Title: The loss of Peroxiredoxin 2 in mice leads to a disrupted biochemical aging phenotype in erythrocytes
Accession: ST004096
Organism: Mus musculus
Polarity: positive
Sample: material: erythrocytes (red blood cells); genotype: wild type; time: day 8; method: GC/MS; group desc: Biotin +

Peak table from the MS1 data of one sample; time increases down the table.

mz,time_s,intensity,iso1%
269.1,1034,6.9e4,-
430.2,1035,1.1e5,-
279.4,1035,8.3e4,-
71.2,1035,8.2e4,-
205.1,1035,1.8e5,-
399.1,1035,8.1e4,-
266.0,1035,7.2e4,-
69.0,1035,6.9e4,-
429.3,1035,1.1e5,-
190.5,1035,1.5e5,-
343.1,1035,1.3e5,-
266.3,1035,8.6e4,-
95.3,1035,8.4e4,-
354.2,1035,6.5e4,-
195.1,1036,8.2e4,15
284.3,1036,8.4e4,-
118.4,1036,6.7e4,-
81.8,1036,6.7e4,-
88.2,1036,6.6e4,-
415.0,1036,7.3e4,-
179.1,1036,8.5e4,-
97.1,1036,6.6e4,-
327.2,1037,1.3e5,-
203.1,1037,8.2e4,-
219.1,1037,7.7e4,-
57.1,1037,7.1e4,-
115.1,1037,6.4e4,-
278.7,1037,6.4e4,-
401.1,1037,6.3e4,-
429.1,1037,2.1e5,-
210.2,1037,6.7e4,-
220.3,1037,7.7e4,-
96.4,1037,7.2e4,-
339.5,1037,6.2e4,-
194.2,1037,6.5e4,-
204.0,1038,8.9e4,-
340.2,1038,8.6e4,-
355.8,1038,8.0e4,-
268.2,1038,8.0e4,-
163.1,1038,6.3e4,-
417.2,1039,6.5e4,-
323.5,1039,8.2e4,-
197.1,1039,9.1e4,-
401.1,1040,1.1e5,-
210.1,1040,7.0e4,-
131.2,1040,6.5e4,-
222.2,1040,6.2e4,-
132.6,1040,1.5e5,-
277.2,1040,6.3e4,-
146.3,1040,1.4e5,-
204.4,1041,9.2e4,-
95.2,1041,8.3e4,-
248.7,1041,7.3e4,-
219.1,1041,7.1e4,-
96.8,1041,6.5e4,-
195.2,1041,7.1e4,-
72.1,1042,1.7e5,-
69.2,1042,6.2e4,-
131.1,1042,9.9e4,-
328.1,1042,8.0e4,-
194.8,1042,6.2e4,-
190.2,1042,1.1e5,-
266.3,1042,1.2e5,-
76.9,1043,8.3e4,-
145.8,1043,6.5e4,-
279.9,1043,1.1e5,-
165.2,1043,6.4e4,-
340.5,1043,1.9e5,-
265.1,1043,1.8e5,-
134.1,1043,6.9e4,-
239.2,1044,6.6e4,-
192.1,1044,1.4e5,-
324.4,1044,8.3e4,-
132.1,1044,6.1e4,-
177.1,1044,1.3e5,-
55.1,1044,1.0e5,-
251.2,1044,7.1e4,-
311.8,1045,6.6e4,-
205.3,1045,2.0e5,-
311.2,1045,1.4e5,-
295.1,1045,9.6e4,-
220.7,1045,8.5e4,-
145.2,1045,7.3e4,-
431.1,1045,7.1e4,39
71.0,1045,6.6e4,-
344.0,1045,6.3e4,-
223.2,1045,6.1e4,-
71.7,1045,1.0e5,-
179.1,1045,1.0e5,17
264.6,1045,7.4e4,-
195.2,1045,7.0e4,-
312.6,1045,6.8e4,-
78.1,1045,6.7e4,-
188.8,1045,6.5e4,-
197.2,1046,1.1e5,-
95.2,1046,9.3e4,-
129.1,1046,9.0e4,-
253.1,1046,8.1e4,-
191.6,1046,1.3e5,-
356.1,1046,1.1e5,-
117.1,1046,6.3e4,-
135.0,1047,1.2e5,-
284.1,1047,9.8e4,-
96.0,1047,2.5e5,-
249.1,1047,1.2e5,-
326.0,1047,1.2e5,-
339.5,1047,9.5e4,-
96.9,1047,9.0e4,-
203.1,1047,8.5e4,-
220.8,1047,1.2e5,-
190.2,1048,6.1e4,-
204.1,1048,8.7e4,-
430.4,1048,8.4e4,-
354.7,1048,6.8e4,-
250.1,1048,6.8e4,-
149.2,1048,9.9e4,-
268.1,1048,9.1e4,-
415.1,1049,1.9e5,-
194.1,1049,7.7e4,-
280.5,1050,2.9e5,-
219.8,1050,7.0e4,-
193.1,1050,2.8e5,-
431.2,1050,6.3e4,-
55.1,1050,7.2e4,-
253.0,1050,1.2e5,-
279.8,1050,1.1e5,-
327.5,1050,8.6e4,-
195.2,1050,8.3e4,-
324.5,1051,1.2e5,-
430.1,1051,9.4e4,-
278.9,1051,8.7e4,-
339.2,1051,7.3e4,-
189.4,1051,7.1e4,-
54.7,1051,7.0e4,-
132.1,1052,7.5e4,-
71.2,1052,7.1e4,-
326.8,1052,1.6e5,-
431.1,1052,7.0e4,-
88.9,1052,6.8e4,-
210.1,1052,7.7e4,-
222.2,1052,7.4e4,-
192.7,1053,1.8e5,-
196.2,1053,6.1e4,-
135.1,1053,1.1e5,18
145.2,1053,7.6e4,-
253.2,1053,1.0e5,-
179.1,1053,9.1e4,-
119.1,1053,9.4e4,-
339.1,1053,7.2e4,-
82.2,1053,6.3e4,-
59.1,1054,1.2e5,-
251.1,1054,1.1e5,-
162.9,1054,6.6e4,-
415.1,1054,1.1e5,-
134.2,1054,8.9e4,-
104.0,1054,6.1e4,-
431.2,1055,7.6e4,-
416.2,1055,6.5e4,-
77.1,1055,6.6e4,-
266.1,1055,9.0e4,-
340.2,1055,8.6e4,-
205.2,1056,1.5e5,-
324.0,1056,7.1e4,-
399.0,1056,6.2e4,-
205.5,1056,1.9e5,-
190.3,1056,1.0e5,-
204.2,1056,7.3e4,-
248.6,1056,6.5e4,-
96.2,1056,3.0e5,-
219.1,1056,9.2e4,-
87.1,1056,7.7e4,-
96.9,1056,7.6e4,-
95.9,1057,2.3e5,-
194.2,1057,8.7e4,-
357.2,1057,6.7e4,-
145.6,1057,6.2e4,-
149.1,1058,1.1e5,-
428.8,1058,1.1e5,-
55.1,1058,9.5e4,-
325.9,1058,1.1e5,-
266.1,1058,8.0e4,-
72.2,1058,1.8e5,-
195.1,1058,6.4e4,-
179.0,1058,8.2e4,-
311.3,1059,6.6e4,-
133.8,1059,6.1e4,-
206.0,1059,2.2e5,-
401.1,1059,9.7e4,43
279.2,1059,8.5e4,-
190.3,1059,7.6e4,-
114.9,1059,6.8e4,-
192.7,1059,2.0e5,-
431.2,1059,7.0e4,-
163.1,1059,9.7e4,-
328.3,1059,8.4e4,-
339.5,1059,8.2e4,-
219.6,1059,6.5e4,-
205.2,1059,1.7e5,-
189.2,1059,6.1e4,-
197.3,1060,1.2e5,20
